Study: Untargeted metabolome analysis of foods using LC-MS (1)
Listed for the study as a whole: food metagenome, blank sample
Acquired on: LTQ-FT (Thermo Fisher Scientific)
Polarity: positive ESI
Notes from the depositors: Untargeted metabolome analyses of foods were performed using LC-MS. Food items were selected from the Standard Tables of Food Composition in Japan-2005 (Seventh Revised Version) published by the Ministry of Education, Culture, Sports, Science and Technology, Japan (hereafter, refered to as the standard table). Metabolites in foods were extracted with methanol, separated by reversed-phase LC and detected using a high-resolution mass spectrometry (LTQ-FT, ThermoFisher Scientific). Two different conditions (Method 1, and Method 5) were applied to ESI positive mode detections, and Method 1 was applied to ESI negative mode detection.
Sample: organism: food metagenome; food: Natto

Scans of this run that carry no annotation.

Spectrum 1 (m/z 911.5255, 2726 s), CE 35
above 30% of base peak: 629.3871
10-30%: 351.2842 / 633.3727
below 10%: 780.6035 / 807.4805 / 867.7737 / 893.5989

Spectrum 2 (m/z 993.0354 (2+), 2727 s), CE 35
above 30% of base peak: 1892.2152 / 1904.4542 / 1975.8390 / 1977.9227
10-30%: 870.5587 / 974.6659 / 1907.3036 / 1920.3929 / 1968.7390 / 1976.4938
below 10%: 863.8120 / 920.0513 / 975.7002 / 1880.2294 / 1923.7001 / 1948.8728 / 1950.7147 / 1957.1500

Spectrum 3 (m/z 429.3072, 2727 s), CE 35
above 30% of base peak: 245.2026 / 298.0532 / 411.2151
10-30%: 226.9217 / 253.1348 / 296.0690 / 314.0286 / 383.3740
below 10%: 185.0467 / 203.1805 / 269.2336 / 297.2881 / 385.3313 / 405.8797 / 406.8335 / 407.8591 / 412.2515 / 420.0814

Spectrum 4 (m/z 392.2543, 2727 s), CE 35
above 30% of base peak: 227.1677 / 228.0768
10-30%: 198.9723 / 200.0937 / 375.2071 / 384.4200
below 10%: 165.2132 / 218.2109 / 279.2935 / 280.0707 / 327.3785 / 363.2888 / 365.0793 / 383.6560

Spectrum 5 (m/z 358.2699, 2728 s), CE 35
above 30% of base peak: 227.0536
10-30%: 199.0808
below 10%: 340.1178

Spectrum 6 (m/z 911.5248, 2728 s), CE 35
above 30% of base peak: 629.4516
10-30%: 351.3170 / 633.3882
below 10%: 471.1632 / 600.3438 / 730.5186 / 752.6002 / 836.1587 / 840.5651 / 876.3038 / 879.0964 / 886.9937 / 893.5325

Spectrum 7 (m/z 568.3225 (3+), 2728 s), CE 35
above 30% of base peak: 524.6141 / 729.9442 / 786.4209
10-30%: 462.1288 / 486.9776 / 549.2364 / 680.4371
below 10%: 434.2244 / 463.2739 / 510.8442 / 525.6523 / 527.6270 / 550.2783 / 558.9764 / 559.9495 / 734.4673 / 787.1806

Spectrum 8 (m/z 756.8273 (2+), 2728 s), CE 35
above 30% of base peak: 682.6871 / 691.4242 / 734.1492 / 739.1681 / 747.8868
10-30%: 625.2094 / 640.8574 / 683.7264 / 742.8775 / 1280.5769
below 10%: 619.9845 / 633.7549 / 634.7780 / 700.4248 / 710.3453 / 719.0125 / 726.0827 / 748.6643

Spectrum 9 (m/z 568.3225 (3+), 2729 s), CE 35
above 30% of base peak: 524.7498 / 730.1015 / 786.6238
10-30%: 487.0184 / 680.6028
below 10%: 525.6257

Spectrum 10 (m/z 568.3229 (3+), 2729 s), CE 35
above 30% of base peak: 524.6208 / 729.9340 / 786.4531
10-30%: 680.4236
below 10%: 487.0508

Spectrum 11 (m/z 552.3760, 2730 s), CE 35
above 30% of base peak: 326.2310 / 437.1667
10-30%: 211.0905 / 409.1758
below 10%: 183.1123 / 324.2130

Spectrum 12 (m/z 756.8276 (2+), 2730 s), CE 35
above 30% of base peak: 682.6144 / 691.5521 / 739.1270 / 747.9921
10-30%: 633.8756 / 641.0718 / 700.4376 / 733.8480 / 734.4957 / 742.9612 / 1280.6234
below 10%: 619.7439 / 683.8032 / 693.0614 / 706.4388 / 710.1394 / 739.9981 / 1266.7246

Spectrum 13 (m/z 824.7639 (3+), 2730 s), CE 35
above 30% of base peak: 697.4839 / 1079.6389 / 1919.0892 / 1946.6996 / 1960.3953 / 1966.6310 / 1972.2025 / 1979.1808 / 1985.5520 / 1986.8333 / 1997.9335
10-30%: 641.0069 / 698.0856 / 806.5318 / 872.4500 / 1943.6107 / 1955.0143 / 1961.3352

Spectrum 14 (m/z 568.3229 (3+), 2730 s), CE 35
above 30% of base peak: 524.7823 / 730.1168 / 786.6411
10-30%: 487.1802 / 680.6127

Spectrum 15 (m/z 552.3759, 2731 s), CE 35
above 30% of base peak: 211.0468 / 326.2788 / 437.2268
below 10%: 183.1798 / 409.1985

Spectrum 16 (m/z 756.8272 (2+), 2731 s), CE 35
above 30% of base peak: 682.6299 / 691.4299 / 738.7554 / 747.9473
10-30%: 633.7697 / 640.9114 / 692.6567 / 700.4549 / 725.6285 / 734.4313 / 739.4041 / 742.9700 / 1280.6151
below 10%: 625.5866 / 631.8738 / 683.7015 / 719.1042 / 1266.6116

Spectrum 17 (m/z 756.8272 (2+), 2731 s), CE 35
above 30% of base peak: 691.6006 / 739.2199 / 748.1158
10-30%: 634.0072 / 641.0062 / 682.7846 / 683.6448 / 700.4005 / 734.2690 / 743.1035 / 1280.5978 / 1281.6362
below 10%: 625.6811 / 692.6063 / 701.2050 / 735.0403 / 739.9443 / 1266.5947

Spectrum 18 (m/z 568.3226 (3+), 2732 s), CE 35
above 30% of base peak: 524.6146 / 729.9431 / 786.4528
10-30%: 680.3959
below 10%: 486.9680 / 623.9109

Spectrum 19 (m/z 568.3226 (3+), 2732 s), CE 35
above 30% of base peak: 524.7670 / 730.0739 / 786.6559
10-30%: 680.3600
below 10%: 487.1020 / 681.0418

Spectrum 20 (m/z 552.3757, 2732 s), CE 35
above 30% of base peak: 326.1777 / 437.1980
10-30%: 211.1255
below 10%: 183.1760 / 324.1317 / 409.3152

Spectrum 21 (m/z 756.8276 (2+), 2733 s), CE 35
above 30% of base peak: 682.7213 / 691.6390 / 748.1221
10-30%: 633.8312 / 641.0341 / 734.2756 / 738.8375 / 739.4466 / 740.0590 / 743.1902 / 1280.6196 / 1281.6448
below 10%: 625.2045 / 634.5806 / 693.0447 / 700.2302 / 701.0948 / 735.0386

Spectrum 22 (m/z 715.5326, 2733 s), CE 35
above 30% of base peak: 399.3380 / 492.7385 / 497.1346 / 519.3832 / 534.2038 / 565.4632 / 567.4324 / 599.9719 / 602.4532 / 649.3740 / 652.0588 / 667.8846 / 669.0944 / 688.8944 / 692.2158 / 697.3293 / 698.7929 / 706.1473

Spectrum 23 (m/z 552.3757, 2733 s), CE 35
above 30% of base peak: 326.1080 / 437.1898
10-30%: 210.9976 / 327.2787 / 438.3266
below 10%: 183.1144 / 212.1435 / 324.2158 / 409.1733

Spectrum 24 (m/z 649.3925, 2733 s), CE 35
above 30% of base peak: 242.1382 / 373.2532 / 518.2290 / 631.3766
10-30%: 260.2083 / 277.1170 / 390.1445 / 632.3093
below 10%: 243.1092 / 249.0802 / 405.2742 / 490.2325 / 500.2706 / 501.3480 / 503.3413 / 519.2163 / 603.2962 / 614.2719

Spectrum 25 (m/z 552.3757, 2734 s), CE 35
above 30% of base peak: 326.1700 / 437.2203
10-30%: 211.0605 / 327.1626 / 438.2175
below 10%: 183.1177 / 212.0929 / 324.2099 / 409.2101

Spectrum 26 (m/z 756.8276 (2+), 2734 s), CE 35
above 30% of base peak: 683.0512 / 691.6021 / 739.2802 / 748.1025
10-30%: 634.0707 / 641.0773 / 692.6098 / 734.5886 / 740.0648 / 742.8771 / 743.5521 / 1280.6146 / 1281.6085
below 10%: 682.3377 / 700.3752 / 701.0848 / 706.3772 / 1149.4373

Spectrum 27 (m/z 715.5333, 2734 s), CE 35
above 30% of base peak: 649.2589 / 683.3330 / 697.4512 / 705.9338
10-30%: 496.2665 / 514.4879 / 531.0003 / 550.3898 / 551.5694 / 595.2631 / 602.3315 / 618.4681 / 640.1389 / 641.3551 / 655.8973 / 687.2260 / 698.2296 / 700.1341

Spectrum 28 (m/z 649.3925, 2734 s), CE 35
above 30% of base peak: 242.0532 / 277.1174 / 373.2203 / 518.2029 / 631.3257
10-30%: 260.1250 / 390.2243 / 405.1140 / 632.3255
below 10%: 243.1614 / 249.1265 / 490.2133 / 501.2471 / 519.1889 / 536.2614 / 603.2728 / 604.3629 / 614.2513

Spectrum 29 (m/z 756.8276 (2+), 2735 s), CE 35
above 30% of base peak: 683.1225 / 691.9554 / 739.6699 / 748.5794
10-30%: 641.2599 / 683.9590 / 734.6938 / 743.3710 / 1281.7047
below 10%: 626.0534 / 634.2369 / 634.9219 / 700.7208 / 701.6634 / 726.0716 / 740.4641 / 1267.5299 / 1280.7550

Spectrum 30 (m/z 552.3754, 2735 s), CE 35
above 30% of base peak: 326.1743 / 437.2105
10-30%: 211.0419 / 327.2969 / 438.3022
below 10%: 183.1654 / 324.0983 / 409.2377

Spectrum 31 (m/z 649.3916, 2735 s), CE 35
above 30% of base peak: 260.1689 / 277.0667 / 373.2829 / 518.2778 / 631.3945
10-30%: 242.0837 / 390.1746 / 632.2338
below 10%: 243.2260 / 249.0581 / 405.1588 / 490.2733 / 501.1858 / 519.1933 / 536.1584 / 603.3547 / 604.4116 / 614.4154

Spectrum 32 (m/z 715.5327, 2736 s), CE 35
above 30% of base peak: 705.9695
10-30%: 370.3772 / 515.5576 / 537.4169 / 550.3743 / 569.0872 / 578.5150 / 581.0298 / 583.2911 / 584.0649 / 599.0160 / 601.0490 / 635.2681 / 641.6447 / 649.4267 / 693.2712 / 696.8549 / 697.9754

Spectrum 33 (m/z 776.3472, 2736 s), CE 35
above 30% of base peak: 383.1821 / 478.2479 / 496.2515 / 498.3528 / 514.1877 / 644.8607 / 645.5198 / 661.4958 / 713.2126 / 758.5565
10-30%: 562.2219 / 593.4223 / 617.2292 / 629.3324 / 663.3105 / 674.4563 / 705.3537 / 760.5700

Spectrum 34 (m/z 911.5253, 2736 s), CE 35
above 30% of base peak: 630.3058 / 638.3690 / 709.4529
10-30%: 539.4211 / 610.4614 / 691.5197 / 729.5017 / 895.4819
below 10%: 355.2625 / 426.3342 / 596.4395 / 612.4280 / 620.3309 / 631.2745 / 681.6252

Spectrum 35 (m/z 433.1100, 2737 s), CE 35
above 30% of base peak: 271.1201
below 10%: 273.2411 / 276.2073 / 301.1820 / 315.2831 / 407.0002 / 423.3570

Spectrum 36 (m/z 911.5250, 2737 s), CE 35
above 30% of base peak: 630.3786 / 638.3736 / 709.4332
10-30%: 539.3117 / 610.4828 / 691.4233 / 729.3983 / 895.5007
below 10%: 355.2099 / 426.3451 / 525.3209 / 596.4106 / 612.4212 / 620.4750 / 681.4551 / 831.5941 / 869.1999

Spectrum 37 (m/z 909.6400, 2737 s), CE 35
above 30% of base peak: 778.2500 / 891.4150 / 892.4236
10-30%: 610.3101 / 664.1606 / 730.1740 / 744.3795 / 760.4523 / 776.6714 / 787.4516 / 790.5007 / 794.4411 / 835.2512 / 861.0436 / 873.4426 / 876.2460 / 894.7025 / 898.0155

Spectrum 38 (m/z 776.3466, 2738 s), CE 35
above 30% of base peak: 602.1079 / 645.2641 / 661.5605 / 758.3316 / 758.9653
10-30%: 348.3934 / 427.3513 / 434.4822 / 450.1812 / 496.4755 / 547.8400 / 557.5363 / 565.3594 / 609.7001 / 669.8764 / 704.6263 / 711.6654 / 720.5457

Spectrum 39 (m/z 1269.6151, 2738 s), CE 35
above 30% of base peak: 992.8904 / 1042.9131 / 1179.6550 / 1186.4243 / 1250.4874 / 1251.5808
10-30%: 707.3096 / 805.1615 / 889.3995 / 895.4893 / 964.8577 / 966.5244 / 1056.6421 / 1155.8840 / 1165.7229 / 1188.2324 / 1223.4238 / 1225.7449

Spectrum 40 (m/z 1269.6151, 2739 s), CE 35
above 30% of base peak: 450.8053 / 617.3345 / 759.7098 / 878.9447 / 939.2633 / 1001.4771 / 1013.2001 / 1033.7515 / 1074.1309 / 1084.5371 / 1153.8374 / 1157.8345 / 1181.6473 / 1188.8252 / 1198.6833 / 1246.3466 / 1252.6693 / 1255.5879

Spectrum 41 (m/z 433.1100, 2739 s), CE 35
above 30% of base peak: 271.1695

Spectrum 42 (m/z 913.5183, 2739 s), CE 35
above 30% of base peak: 630.4331 / 638.3553 / 709.4869
10-30%: 610.4055 / 629.7748 / 691.4786 / 729.4044 / 895.3697
below 10%: 426.3442 / 511.3351 / 525.3524 / 539.5128 / 612.4344 / 620.4678 / 681.5446

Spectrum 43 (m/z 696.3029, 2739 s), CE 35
above 30% of base peak: 354.1647 / 462.3834 / 472.3026 / 481.3024 / 490.2218 / 529.2487 / 547.2557 / 677.5560 / 678.3329
10-30%: 297.1639 / 315.2277 / 325.1021 / 343.2040 / 425.3246 / 444.2919 / 519.2980 / 660.2943
below 10%: 320.1441

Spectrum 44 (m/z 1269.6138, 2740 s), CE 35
above 30% of base peak: 533.2128 / 839.2618 / 896.3181 / 988.0796 / 1038.3658 / 1063.6206 / 1099.1929 / 1196.4802 / 1248.5862 / 1252.0079
10-30%: 412.3707 / 543.4185 / 671.5602 / 801.5132 / 1146.9712 / 1154.4768 / 1212.8259 / 1252.8905

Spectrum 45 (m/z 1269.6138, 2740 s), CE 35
above 30% of base peak: 991.4873 / 1127.7285 / 1154.5042 / 1188.8511 / 1194.3102 / 1208.6946 / 1251.9802
10-30%: 385.2280 / 473.3212 / 629.4464 / 656.8083 / 808.5605 / 916.7391 / 982.5220 / 1038.1033 / 1057.5756 / 1139.7688 / 1156.0656

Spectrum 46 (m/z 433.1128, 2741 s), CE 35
above 30% of base peak: 271.0831

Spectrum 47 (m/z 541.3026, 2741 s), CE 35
above 30% of base peak: 329.1483
10-30%: 315.1725 / 360.1996 / 425.2430 / 523.1600
below 10%: 212.9981 / 397.2094 / 426.2322 / 495.3007

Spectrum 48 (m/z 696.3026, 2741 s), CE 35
above 30% of base peak: 354.2355 / 462.2562 / 472.2944 / 481.2015 / 490.2784 / 529.3488 / 547.2374 / 678.3452
10-30%: 297.2495 / 315.2009 / 343.0934 / 425.3319 / 444.3063 / 519.3673 / 660.3759 / 677.5276
below 10%: 320.2003 / 325.1526

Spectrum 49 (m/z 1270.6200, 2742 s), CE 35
above 30% of base peak: 954.6194 / 1001.2456 / 1026.3201 / 1220.5834 / 1249.8606 / 1252.6287
10-30%: 694.2884 / 801.7763 / 823.3918 / 873.3225 / 912.9716 / 978.1047 / 1007.7456 / 1066.2734 / 1090.6158 / 1123.6628 / 1139.6340 / 1208.0333

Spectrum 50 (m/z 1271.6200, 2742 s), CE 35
above 30% of base peak: 812.8804 / 865.3263 / 888.5912 / 975.5145 / 984.6008 / 1066.4385 / 1098.5245 / 1099.3228 / 1118.2339 / 1134.8555 / 1198.3826 / 1228.3674 / 1230.3527 / 1231.3716 / 1241.9529 / 1250.0720 / 1253.4905 / 1254.5115

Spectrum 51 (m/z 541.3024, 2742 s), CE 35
above 30% of base peak: 329.1187
10-30%: 315.2284 / 360.1823 / 425.1928
below 10%: 213.1258 / 426.3226 / 522.6074 / 523.3347

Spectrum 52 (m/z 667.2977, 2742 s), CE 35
above 30% of base peak: 510.2307 / 635.3178
10-30%: 452.2250 / 478.1732
below 10%: 337.2708 / 496.2678 / 550.2505 / 599.3146 / 607.3319 / 617.3511 / 631.4122 / 649.1895

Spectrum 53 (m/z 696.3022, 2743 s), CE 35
above 30% of base peak: 354.1066 / 462.3671 / 472.3154 / 490.2196 / 529.3610 / 547.2719 / 678.4103
10-30%: 297.1842 / 315.1157 / 325.1674 / 343.1811 / 425.3469 / 444.2968 / 481.3154 / 519.2607 / 660.3660 / 677.3784
below 10%: 467.0909

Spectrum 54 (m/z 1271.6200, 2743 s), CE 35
above 30% of base peak: 440.2824 / 457.3403 / 598.3199 / 615.4978 / 616.3618 / 634.1423 / 1001.4918 / 1108.3448 / 1253.5229
10-30%: 439.3216 / 458.2409 / 633.4858 / 983.9646 / 984.6337 / 1107.6815 / 1157.8435 / 1205.6990 / 1252.7737

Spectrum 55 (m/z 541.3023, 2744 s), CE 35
above 30% of base peak: 329.1376
10-30%: 315.2058 / 360.2183 / 425.2300
below 10%: 213.0321 / 424.2421 / 426.2988 / 495.3262 / 523.2395

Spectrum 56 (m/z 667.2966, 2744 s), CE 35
above 30% of base peak: 510.2375 / 635.3329
10-30%: 452.3148 / 478.1547
below 10%: 496.2079 / 550.2639 / 599.2935 / 607.3610 / 617.2888 / 631.2410 / 649.3713

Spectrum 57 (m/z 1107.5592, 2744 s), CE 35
above 30% of base peak: 871.3702 / 941.8079 / 942.6389 / 957.3728 / 1063.7687 / 1088.8441 / 1089.5876
10-30%: 552.7321 / 861.5575 / 863.3807 / 956.5559 / 975.8113 / 976.4653 / 991.5472 / 1034.7751 / 1044.6151 / 1070.4680 / 1079.7839

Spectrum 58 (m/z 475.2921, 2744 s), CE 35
above 30% of base peak: 229.1300 / 263.1725 / 360.2072
10-30%: 315.1733 / 457.1273
below 10%: 247.0539 / 259.1777 / 265.1915 / 310.2413 / 326.1014 / 338.3305 / 344.1955 / 358.1953 / 362.2047 / 402.2527 / 429.3304 / 462.6919 / 466.2586

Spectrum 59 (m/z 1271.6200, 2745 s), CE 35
above 30% of base peak: 439.3206 / 440.3573 / 457.3452 / 458.3852 / 598.3861 / 615.4746 / 616.4339 / 632.9630 / 633.9989 / 984.4601 / 1001.3575 / 1108.1135 / 1252.5651 / 1253.5864
10-30%: 580.4558 / 597.2948 / 651.4133 / 1128.0591

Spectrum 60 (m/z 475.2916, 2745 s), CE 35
above 30% of base peak: 229.1477 / 263.1526 / 360.1098
10-30%: 315.0949 / 344.1870 / 457.2616
below 10%: 190.1291 / 247.2020 / 310.1147 / 326.2884 / 338.2625 / 358.1860 / 359.3495 / 362.3837 / 376.1760 / 462.8344 / 464.3260 / 466.2607

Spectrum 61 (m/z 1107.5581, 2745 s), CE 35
above 30% of base peak: 312.2161 / 533.5062 / 585.2689 / 760.3882 / 765.4391 / 768.7830 / 867.6281 / 871.6023 / 875.1621 / 911.7429 / 939.7390 / 990.7888 / 994.7141 / 998.9519 / 1047.2723 / 1064.7605 / 1083.6594
10-30%: 675.3269

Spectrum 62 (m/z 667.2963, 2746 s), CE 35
above 30% of base peak: 510.2500 / 635.3188
10-30%: 452.3616 / 478.3512
below 10%: 496.1735 / 550.2773 / 575.3248 / 599.3640 / 607.4522 / 617.3483 / 631.3411 / 648.5788 / 649.4028

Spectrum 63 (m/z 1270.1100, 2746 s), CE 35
above 30% of base peak: 540.4171 / 645.1041 / 762.3715 / 1038.5876 / 1164.5986 / 1181.3652 / 1207.8361 / 1228.8789 / 1233.6481 / 1238.2615 / 1246.4446 / 1251.7288 / 1252.5299
10-30%: 820.7275 / 1024.9037 / 1052.7836 / 1119.1915 / 1199.3811

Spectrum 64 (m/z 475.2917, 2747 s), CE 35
above 30% of base peak: 229.2217 / 263.0875 / 360.1731
10-30%: 344.1669 / 457.3131
below 10%: 213.1078 / 247.0565 / 259.3047 / 310.2130 / 315.1869 / 462.8192

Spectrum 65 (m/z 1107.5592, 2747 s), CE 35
above 30% of base peak: 922.8606 / 941.5807 / 956.9962 / 990.7710 / 1063.4794 / 1074.7177 / 1089.5707
10-30%: 468.2455 / 514.2587 / 809.4889 / 846.6917 / 942.4198 / 974.5840 / 976.5251 / 992.3087 / 1002.4072 / 1025.3281 / 1093.6360

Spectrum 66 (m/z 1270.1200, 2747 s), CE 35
above 30% of base peak: 401.0729 / 403.6554 / 526.6251 / 557.3301 / 847.4768 / 926.4010 / 928.5660 / 1016.5645 / 1030.7939 / 1088.7054 / 1118.5618 / 1138.3252 / 1154.7667 / 1204.4498 / 1225.3754 / 1251.5000 / 1253.8864 / 1261.0127

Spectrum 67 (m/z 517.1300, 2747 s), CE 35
above 30% of base peak: 255.0578

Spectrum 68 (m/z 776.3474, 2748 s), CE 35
above 30% of base peak: 645.1827
10-30%: 498.1867 / 758.2093
below 10%: 369.2556 / 405.2103 / 496.1647 / 617.2322 / 627.2299

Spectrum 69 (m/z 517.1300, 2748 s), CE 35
above 30% of base peak: 255.0657

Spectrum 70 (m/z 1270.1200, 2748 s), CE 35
above 30% of base peak: 606.4883 / 864.2924 / 875.9064 / 950.1654 / 991.5732 / 1090.0912 / 1107.4417 / 1154.7776 / 1164.7502 / 1170.1907 / 1188.0559 / 1212.3396 / 1215.4766 / 1216.8369 / 1226.0079 / 1239.1033 / 1251.7939 / 1252.7810

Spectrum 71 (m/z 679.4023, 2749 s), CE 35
above 30% of base peak: 530.1987 / 548.2644
10-30%: 366.1697 / 477.1890 / 520.3479 / 643.2832 / 661.2905
below 10%: 314.1766 / 432.2088 / 435.2076 / 449.1683 / 459.0688 / 479.1999 / 503.3386

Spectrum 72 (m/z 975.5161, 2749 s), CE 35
above 30% of base peak: 715.4557 / 843.4570 / 844.4398 / 860.7433 / 910.2018 / 918.3397 / 956.5720 / 957.3951
10-30%: 696.2485 / 714.5675 / 809.3549 / 825.4351 / 826.5013 / 852.2817 / 892.0015 / 939.6528 / 947.9114 / 958.3120

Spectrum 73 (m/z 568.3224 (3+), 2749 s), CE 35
above 30% of base peak: 524.9149 / 730.1651 / 786.4613 / 787.1018
10-30%: 487.1976 / 680.6697
below 10%: 731.0383

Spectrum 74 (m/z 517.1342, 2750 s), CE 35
above 30% of base peak: 255.1393
